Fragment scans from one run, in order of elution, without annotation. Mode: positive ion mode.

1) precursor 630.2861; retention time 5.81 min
73.0297	5
133.0856	10
216.0379	3
288.9247	3
436.2057	3
507.1922	3
529.0032	3
532.3035	100
533.3065	20
534.3033	4
550.3214	5

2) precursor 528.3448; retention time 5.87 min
109.1029	26
133.1010	35
135.1177	23
147.1165	38
149.1347	28
154.0480	43
159.1178	26
161.1322	38
163.1130	29
163.1472	36
173.1333	29
175.1486	47
177.1283	53
191.1436	25
201.1649	54
215.1797	34
218.0819	32
236.0917	95
321.2585	53
339.2670	60
492.3114	100
493.3094	45

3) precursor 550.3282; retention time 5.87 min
133.0854	25
174.0727	25
246.9245	21
413.2335	31
431.2423	44
437.2644	40
449.2530	44
493.9960	27
532.3046	100
533.3022	20

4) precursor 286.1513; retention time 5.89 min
69.0672	4
77.0383	5
86.0977	6
103.0540	18
112.0762	4
115.0542	100
116.0564	8
117.0689	6
119.0483	3
131.0496	35
135.0443	63
136.0477	3
143.0487	58
144.0549	3
151.0985	10
159.0478	8
161.0576	9
171.0441	38
172.0485	4
173.0608	13
201.0555	77
202.0589	11

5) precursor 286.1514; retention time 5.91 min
69.0712	4
86.0959	5
103.0535	4
112.0759	4
115.0547	100
116.0578	13
117.0698	4
131.0492	14
135.0444	50
136.0493	8
143.0496	50
144.0537	5
151.0986	7
159.0441	11
161.0584	3
171.0437	17
172.0509	2
173.0595	17
201.0548	96
202.0606	6

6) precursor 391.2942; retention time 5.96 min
81.0705	16
93.0715	14
105.0694	27
107.0857	13
109.0996	17
119.0857	29
133.0997	26
145.1006	100
147.1190	14
149.1335	24
159.1188	17
161.1328	17
185.1363	15
199.1481	17
201.1642	22
215.1792	39
227.1771	18
309.2553	72
310.2625	19
319.2444	13
337.2454	15
355.2621	22

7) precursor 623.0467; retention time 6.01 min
289.9445	5
331.9507	10
351.9597	13
353.9577	7
393.9688	20
413.9774	18
415.9733	10
455.9894	14
457.9838	6
475.9913	23
477.9896	35
496.0005	4
540.0055	100
541.0101	7
558.0157	29

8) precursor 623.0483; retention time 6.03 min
125.9911	4
289.9394	7
291.9368	4
331.9561	7
353.9576	4
393.9706	18
413.9771	8
415.9719	15
455.9871	17
457.9827	4
475.9940	17
477.9879	32
478.9913	6
540.0056	100
541.0080	11
558.0164	31
559.0179	6

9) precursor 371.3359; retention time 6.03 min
58.9619	12
71.0856	6
95.0861	7
97.1015	5
123.1164	6
207.9633	4
268.2637	100
269.2650	16
309.9529	4
311.9520	6
353.9626	4

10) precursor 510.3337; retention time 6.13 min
93.0700	14
107.0857	15
109.1001	16
121.1013	16
133.1016	25
135.1159	18
136.0408	14
145.1013	22
147.1165	18
149.1323	20
161.1330	34
187.1474	22
201.1642	60
215.1799	42
218.0836	50
229.1598	17
236.0937	100
241.1976	17
321.2568	23
339.2686	75
492.3112	94
493.3162	21

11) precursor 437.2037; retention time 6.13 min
107.0867	39
189.1601	40
241.2021	45
367.1711	34
380.0467	63
383.3324	100

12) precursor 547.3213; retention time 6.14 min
113.1001	5
133.0822	6
188.1047	5
208.0561	5
276.9200	5
289.1052	6
429.9987	6
450.2740	6
515.3201	7
532.3044	100
533.3110	22

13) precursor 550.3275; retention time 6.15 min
80.0528	5
224.9372	7
493.3285	7
514.2656	6
515.2952	13
532.3040	100
533.3120	38
534.3150	9

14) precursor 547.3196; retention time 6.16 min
176.1540	20
188.9205	18
374.8200	18
532.3054	100
533.3040	28

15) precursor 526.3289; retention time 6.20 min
107.0855	11
121.1039	7
135.1176	10
145.1020	34
147.1152	9
149.1331	10
159.1174	13
199.1512	8
201.1632	15
213.1634	15
215.1767	9
227.1774	13
247.1719	10
309.2569	100
310.2623	28
337.2491	18
339.2651	11
355.2632	51
356.2653	19
373.2731	14
492.3075	7
526.3230	8

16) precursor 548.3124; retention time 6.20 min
395.2519	30
512.2818	40
530.2864	100
531.3000	73
532.2924	37

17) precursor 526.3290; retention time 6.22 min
95.0875	6
145.1001	33
149.1330	8
161.1311	6
163.1477	7
173.1320	7
199.1481	12
201.1268	7
213.1652	11
215.1783	16
227.1429	10
227.1767	10
245.1558	13
255.1740	10
309.2582	100
310.2604	29
319.2424	14
327.2647	6
337.2530	17
338.2461	6
355.2631	39
356.2712	6

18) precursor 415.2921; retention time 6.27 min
81.0709	25
95.0856	26
119.0896	25
121.1009	41
127.0767	23
133.1019	30
134.1048	20
135.1163	30
147.1156	23
149.1327	18
161.1331	23
173.1302	19
176.1506	16
179.1071	20
186.9241	16
221.1558	18
243.2082	35
247.1699	40
357.2791	100
358.2847	36
395.2321	21
413.2340	69

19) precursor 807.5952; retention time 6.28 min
357.2800	4
415.2821	100
416.2859	26
417.2878	5
433.2933	14
434.2964	7

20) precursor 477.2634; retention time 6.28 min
82.9444	11
109.1016	5
161.1316	5
165.0937	8
275.1208	5
327.1089	5
343.1743	6
356.1843	4
395.2248	24
396.2319	6
413.2397	49
414.2313	10
415.2909	8
419.2576	7
431.2451	100
432.2526	32
433.2536	8
435.2415	5
437.2652	6
449.2592	77
450.2609	17
467.2704	44

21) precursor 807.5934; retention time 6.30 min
415.2820	100
416.2853	28
417.2872	4
433.2923	23
434.2952	5

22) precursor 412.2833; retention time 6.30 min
83.0490	12
105.0739	14
119.0844	15
135.1172	20
163.1499	19
187.1487	12
189.1625	19
224.9078	13
227.1755	15
238.9225	12
257.1904	15
275.1948	23
321.2561	12
339.2644	21
357.2799	100
358.2838	48
397.3131	40
409.3434	18

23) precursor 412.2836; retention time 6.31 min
95.0844	15
119.0832	19
148.1240	15
159.1165	20
161.1345	22
193.1241	15
215.1811	15
216.9216	20
229.1957	19
247.0264	17
247.1666	20
261.1790	22
290.9893	14
294.8925	14
339.2724	18
346.0861	16
357.2801	100
358.2834	24
397.3102	73
398.3132	23

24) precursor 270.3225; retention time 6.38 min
85.1004	8
102.1258	18
148.0882	6
184.2050	20
186.2212	100
187.2269	15

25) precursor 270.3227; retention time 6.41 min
100.1137	7
102.1284	13
184.2051	11
186.2222	100
187.2270	17
198.9377	6
236.0197	5

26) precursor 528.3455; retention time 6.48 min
121.1015	9
133.1019	9
135.1167	12
136.0397	9
147.1173	10
149.1328	11
154.0503	9
159.1167	9
161.1318	13
201.1645	11
211.1492	10
215.1802	21
218.0828	12
229.1585	12
229.1962	10
236.0924	35
297.2567	10
321.2580	24
339.2686	50
340.2698	11
492.3108	100
493.3134	38

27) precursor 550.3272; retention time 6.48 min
133.0982	2
202.1637	2
236.0921	2
321.2567	3
339.2694	3
397.2742	6
400.1892	2
415.2865	2
464.9661	3
492.3110	9
493.3234	3
504.2882	2
506.3236	3
514.2905	5
530.2663	2
532.3041	100
533.3073	28
534.3088	5
548.2728	6

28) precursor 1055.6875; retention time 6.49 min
492.3128	45
493.3177	14
510.3222	49
511.3279	14
528.3324	100
529.3376	26
530.3365	7

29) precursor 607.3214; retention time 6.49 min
133.0875	7
334.1432	5
478.6838	3
492.3079	3
538.2866	3
540.3012	4
548.2681	13
549.2710	9
566.2781	29
567.2817	11
584.2892	100
585.2875	20
586.3041	5
602.3046	18
603.2987	6
604.3406	3

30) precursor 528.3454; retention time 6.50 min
107.0855	12
119.0856	9
121.1015	10
135.1175	16
147.1175	14
149.1325	10
154.0510	12
159.1169	10
161.1321	12
201.1639	12
211.1484	11
215.1799	21
218.0813	12
229.1591	15
236.0919	33
321.2578	29
322.2632	10
339.2684	54
340.2722	15
382.2031	11
492.3113	100
493.3141	37

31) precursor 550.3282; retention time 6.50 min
215.1822	3
236.0882	4
321.2546	2
339.2710	4
397.2770	3
492.3125	8
493.3110	2
494.3185	2
506.3253	3
514.2972	7
530.2569	3
531.2676	3
532.3033	100
533.3099	28
534.3121	8
548.2705	11

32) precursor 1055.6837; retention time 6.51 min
339.2654	3
474.3004	2
492.2578	2
492.3112	68
493.3149	9
494.3112	3
495.3307	3
510.3224	52
511.3274	20
512.3296	4
528.3321	100
529.3358	32
530.3432	5

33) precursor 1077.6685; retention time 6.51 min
550.3135	100
551.3174	26
552.3253	7

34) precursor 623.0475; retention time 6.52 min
289.9457	5
331.9528	10
351.9622	8
353.9587	5
393.9720	16
413.9805	10
415.9776	12
455.9878	14
475.9947	19
477.9882	32
540.0063	100
541.0122	11
558.0198	20

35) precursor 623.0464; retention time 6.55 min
125.9899	5
291.9455	7
331.9532	12
351.9630	7
393.9703	20
395.9694	6
413.9783	12
415.9730	9
455.9872	20
457.9819	6
475.9946	24
477.9897	38
540.0055	100
541.0096	7
558.0194	34

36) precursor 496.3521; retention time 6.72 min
86.0967	12
104.1074	24
124.9987	10
184.0737	100
185.0796	5
258.1125	3
313.2766	3
478.3285	4

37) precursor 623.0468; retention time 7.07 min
269.9355	4
287.9485	5
289.9426	6
331.9523	6
333.9518	6
351.9596	7
353.9589	5
393.9730	16
413.9780	14
415.9710	11
455.9873	18
457.9820	5
475.9939	20
477.9900	31
540.0063	100
541.0093	11
558.0167	27

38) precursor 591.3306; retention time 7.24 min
124.0741	4
180.1011	57
181.1077	13
299.1402	50
300.1436	8
301.1547	100
302.1595	30
303.1713	37
304.1704	10
429.9620	4
464.2169	5
466.2271	4
568.2953	6
586.3099	4

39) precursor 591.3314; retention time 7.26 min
166.0850	4
180.1028	41
181.0981	5
299.1418	22
300.1427	9
301.1543	100
302.1584	8
303.1703	12
324.8904	4
465.2159	3
466.2392	4
568.2942	4

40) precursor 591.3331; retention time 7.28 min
180.1020	47
181.1063	6
193.0955	6
299.1398	30
301.0703	5
301.1561	100
302.1581	37
303.1685	25
324.8936	11
466.2384	13
469.9618	6

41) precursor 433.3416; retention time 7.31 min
91.0548	6
95.0864	8
109.1031	6
119.0865	6
121.1021	5
123.1141	5
133.1011	10
135.1161	8
145.1000	12
147.1161	23
159.1167	15
161.1367	5
163.1470	7
173.1342	8
174.1426	6
199.1494	8
253.1984	8
255.2100	100
256.2158	17
273.2211	46
274.2275	14
415.3235	15

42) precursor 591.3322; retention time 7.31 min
124.0752	4
144.0759	4
180.1021	47
181.1058	5
301.1546	100
302.1583	22
303.1685	12
304.1693	8
466.2303	6
492.3150	3

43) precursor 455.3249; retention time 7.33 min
80.9479	17
82.9446	4
95.0834	3
107.0852	3
151.0769	3
165.0906	8
203.1060	2
262.9243	2
397.2418	19
398.2426	8
399.2865	2
403.2556	2
415.2510	47
416.2579	10
421.2686	9
422.2703	3
433.2614	57
434.2685	19
435.2693	4
451.2733	100
452.2754	28
453.2802	5

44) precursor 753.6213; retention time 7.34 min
135.1202	4
137.1319	9
149.1349	9
163.1477	10
177.1658	11
181.1196	5
189.1684	8
193.1177	4
195.1389	5
203.1769	5
205.1945	7
209.1544	10
245.2274	5
246.2359	6
249.1875	22
277.2166	8
323.2745	11
341.2854	15
342.2860	7
359.2942	100
360.3002	22
698.7177	5

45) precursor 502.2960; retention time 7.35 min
397.2432	22
398.2458	9
415.2531	56
416.2552	19
419.2664	3
433.2617	56
434.2661	22
451.2744	100
452.2757	29
453.2921	4
469.2995	5

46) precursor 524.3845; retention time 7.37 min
86.0924	5
104.1079	33
125.0000	10
184.0735	100
341.3133	6
354.3019	6
452.2752	11
455.3053	11
506.3708	5

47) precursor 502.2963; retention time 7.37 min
196.0827	4
397.2468	20
398.2471	9
415.2513	56
416.2502	13
433.2621	61
434.2688	22
435.2614	9
451.2749	100
452.2737	22
453.2827	4
474.2882	5
499.3408	4
499.3725	5

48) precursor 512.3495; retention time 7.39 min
95.0864	21
109.1013	18
121.1014	33
135.1172	46
136.0411	16
147.1164	18
149.1325	41
154.0502	30
159.1172	16
163.1481	28
177.1281	48
191.1443	22
218.0825	22
236.0929	40
304.1542	17
318.1698	18
323.2735	51
324.2794	17
341.2856	58
342.2904	17
494.3275	100
495.3295	41

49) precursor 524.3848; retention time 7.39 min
86.0950	5
104.1058	25
184.0739	100
185.0786	10
341.3086	12
342.3107	5
365.3224	5
506.3671	6

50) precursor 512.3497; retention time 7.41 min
95.0854	15
109.1018	18
121.1016	28
135.1171	55
136.0401	23
149.1329	34
154.0501	30
159.1175	16
161.1328	13
163.1480	23
177.1293	32
189.1640	16
191.1438	14
218.0818	25
236.0917	44
250.1072	19
318.1704	14
323.2740	50
330.1723	14
341.2848	47
494.3273	100
495.3317	35

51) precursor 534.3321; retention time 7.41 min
163.1457	15
175.1513	14
307.1532	25
516.3066	100
517.2971	19
532.2606	21

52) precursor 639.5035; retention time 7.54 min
321.2073	7
322.2068	6
323.2160	5
339.2231	62
340.2223	11
357.2319	100
358.2341	16
375.2384	36
376.2464	5
461.1965	5
636.4390	5

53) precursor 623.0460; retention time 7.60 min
331.9558	12
351.9683	9
353.9558	7
373.9677	5
393.9701	18
413.9776	12
415.9729	10
455.9875	18
457.9866	7
475.9963	20
477.9902	32
478.9813	4
540.0057	100
541.0054	14
558.0179	24

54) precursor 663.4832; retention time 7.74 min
360.7710	100

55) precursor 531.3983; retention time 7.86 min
162.9200	99
262.9222	96
395.2145	93
419.2589	100
464.9991	84

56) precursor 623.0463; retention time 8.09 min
289.9461	7
290.9304	5
331.9545	11
351.9592	7
353.9636	5
393.9698	14
395.9662	4
413.9755	8
415.9713	12
416.9567	5
455.9868	21
475.9933	20
477.9875	33
478.9897	5
540.0079	100
541.0034	12
558.0164	26

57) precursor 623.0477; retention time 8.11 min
290.9238	5
331.9568	6
351.9594	6
352.9489	6
373.9645	5
393.9741	14
413.9763	12
415.9738	10
416.9638	5
455.9876	14
457.9806	7
475.9919	16
477.9888	33
540.0055	100
541.0120	20
558.0185	25
559.0159	5

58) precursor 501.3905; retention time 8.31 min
498.2723	100

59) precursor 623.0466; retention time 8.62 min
269.9326	4
289.9424	5
290.9265	5
329.9606	5
331.9536	13
333.9474	5
351.9608	6
352.9445	4
393.9718	20
395.9667	5
413.9774	14
415.9705	16
455.9883	23
457.9834	10
475.9920	25
477.9896	31
478.9860	4
540.0060	100
541.0112	11
558.0179	37
559.0215	7

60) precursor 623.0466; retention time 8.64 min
269.9399	4
289.9487	4
290.9289	4
329.9557	6
331.9551	6
333.9535	5
351.9590	6
373.9698	5
393.9705	17
413.9767	13
414.9642	4
415.9707	15
455.9847	21
456.9962	4
457.9781	5
475.9931	21
477.9912	32
478.9891	9
540.0058	100
541.0046	8
558.0136	33
559.0176	5

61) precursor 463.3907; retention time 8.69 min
69.0709	6
95.0871	12
107.0879	5
149.0956	6
165.0896	100
166.0996	11
178.0969	7
185.1283	5
189.0891	9
189.1278	9
191.1061	12
203.1086	10
205.1209	11
206.1225	10
219.1365	12
244.8430	8
427.3527	7
461.2936	8

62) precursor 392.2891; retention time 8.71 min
72.0893	4
80.9486	4
83.0864	3
85.1022	5
95.0842	4
108.0437	21
109.0523	4
109.1004	3
110.0602	3
123.1166	3
136.0390	100
137.0440	9
138.0516	3
154.0523	5
164.0420	3
206.0801	4
234.1100	3
374.2743	10
375.2723	5

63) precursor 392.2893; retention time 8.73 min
81.0686	4
95.0865	6
108.0442	31
109.0493	5
109.1006	3
110.0613	18
136.0397	100
137.0435	11
154.0491	4
206.0825	4
220.0968	2
348.2916	4
374.2695	4
375.2667	3

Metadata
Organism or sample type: Homo sapiens
MS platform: maXis
Preparation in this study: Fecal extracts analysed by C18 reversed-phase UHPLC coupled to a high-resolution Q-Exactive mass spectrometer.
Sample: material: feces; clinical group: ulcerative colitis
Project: IBD Severity Part 2 Human Samples
Repository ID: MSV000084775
